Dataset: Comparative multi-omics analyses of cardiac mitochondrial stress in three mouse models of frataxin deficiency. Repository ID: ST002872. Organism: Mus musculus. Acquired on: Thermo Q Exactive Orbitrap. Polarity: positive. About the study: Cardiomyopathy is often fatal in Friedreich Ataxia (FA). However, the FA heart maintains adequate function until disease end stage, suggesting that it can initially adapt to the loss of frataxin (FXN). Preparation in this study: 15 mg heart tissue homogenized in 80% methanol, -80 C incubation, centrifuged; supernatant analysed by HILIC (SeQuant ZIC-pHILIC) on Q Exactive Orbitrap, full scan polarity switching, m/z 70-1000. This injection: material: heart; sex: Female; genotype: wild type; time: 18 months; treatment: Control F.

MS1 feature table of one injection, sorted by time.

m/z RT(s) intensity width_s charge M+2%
252.181 129 1.3e5 15 - -
289.141 129 1.2e5 10 - -
202.144 129 1.1e5 11 - -
357.236 129 9.8e4 17 - -
613.341 129 9.1e4 11 - -
491.325 129 8.5e4 7 - -
720.437 129 8.0e4 14 - -
585.288 129 7.4e4 13 - -
262.165 129 6.8e4 8 - -
713.335 129 6.6e4 11 - -
629.315 129 6.0e4 9 - -
669.309 129 5.5e4 15 - -
696.438 131 4.8e5 16 - -
284.170 131 3.1e5 8 - -
653.336 131 1.6e5 16 - -
234.134 131 1.5e5 14 - -
569.314 131 1.3e5 16 - -
176.092 131 1.1e5 11 - -
267.144 131 9.1e4 8 - -
741.467 131 8.0e4 16 - -
76.933 131 8.0e4 14 - -
281.196 131 7.0e4 8 - -
282.191 131 6.3e4 9 - -
347.204 131 6.2e4 8 - -
240.181 131 5.9e4 15 - -
81.824 131 4.6e4 8 - -
698.443 131 4.3e4 9 - -
160.097 131 4.2e4 9 - -
474.292 132 3.4e5 21 2 -
191.128 132 3.4e5 9 - -
208.154 132 2.2e5 9 - -
342.249 132 1.5e5 15 - -
325.222 132 1.4e5 10 - -
338.200 132 1.1e5 8 - -
72.041 132 9.7e4 13 - -
335.217 132 9.2e4 13 - -
592.390 132 8.0e4 19 - -
312.202 132 7.8e4 8 - -
115.075 132 6.9e4 31 - -
430.265 132 6.9e4 21 - -
223.118 133 2.0e5 9 - -
240.144 133 1.9e5 8 - -
609.309 133 1.9e5 16 1 -
525.288 133 1.7e5 14 - -
237.170 133 1.6e5 11 - -
497.236 133 1.3e5 14 - -
232.118 133 1.2e5 11 - -
288.180 133 7.0e4 11 - -
298.222 133 6.0e4 18 - -
188.128 133 5.5e4 51 - -
232.191 133 4.7e4 6 - -
241.180 133 4.6e4 14 - -
410.275 134 1.4e5 11 - -
632.385 134 1.3e5 15 - -
162.076 134 8.0e4 9 - -
676.412 134 7.7e4 23 - -
246.170 134 7.2e4 16 - -
228.159 134 6.8e4 14 - -
499.275 134 6.3e4 5 - -
481.262 136 2.7e5 11 1 -
565.283 136 2.5e5 15 - -
504.338 136 1.8e5 14 - -
107.967 136 1.3e5 163 - -
190.123 136 1.1e5 13 - -
548.364 136 1.1e5 18 - -
268.176 136 9.8e4 9 - -
306.191 136 7.5e4 11 - -
886.522 136 7.0e4 15 - -
226.165 136 6.6e4 5 - -
258.170 136 6.4e4 14 - -
313.181 136 6.2e4 10 - -
140.011 136 5.4e4 182 - -
798.469 136 5.0e4 18 - -
225.196 136 4.4e4 88 - -
115.050 136 3.8e4 166 - -
460.312 137 2.6e5 13 1 -
521.257 137 2.5e5 13 1 -
358.244 137 2.4e5 13 - -
452.278 137 1.7e5 19 2 -
588.359 137 1.6e5 15 1 -
218.139 137 1.1e5 11 - -
415.253 137 1.1e5 10 - -
526.292 137 5.6e4 11 - -
437.236 138 3.4e5 10 1 -
544.333 138 2.3e5 11 1 -
453.210 138 2.2e5 10 - -
196.118 138 1.6e5 9 - -
179.091 138 1.6e5 8 - -
246.152 138 8.6e4 9 - -
581.257 138 7.1e4 13 - -
83.058 138 5.8e4 20 - -
272.186 138 5.7e4 23 - -
108.068 138 4.5e4 171 - -
238.201 139 3.3e5 9 - -
477.231 139 2.2e5 10 1 -
117.091 139 1.9e5 20 - -
314.217 139 1.8e5 10 - -
158.118 139 1.1e5 24 - -
224.149 139 8.8e4 9 - -
297.191 139 7.3e4 6 - -
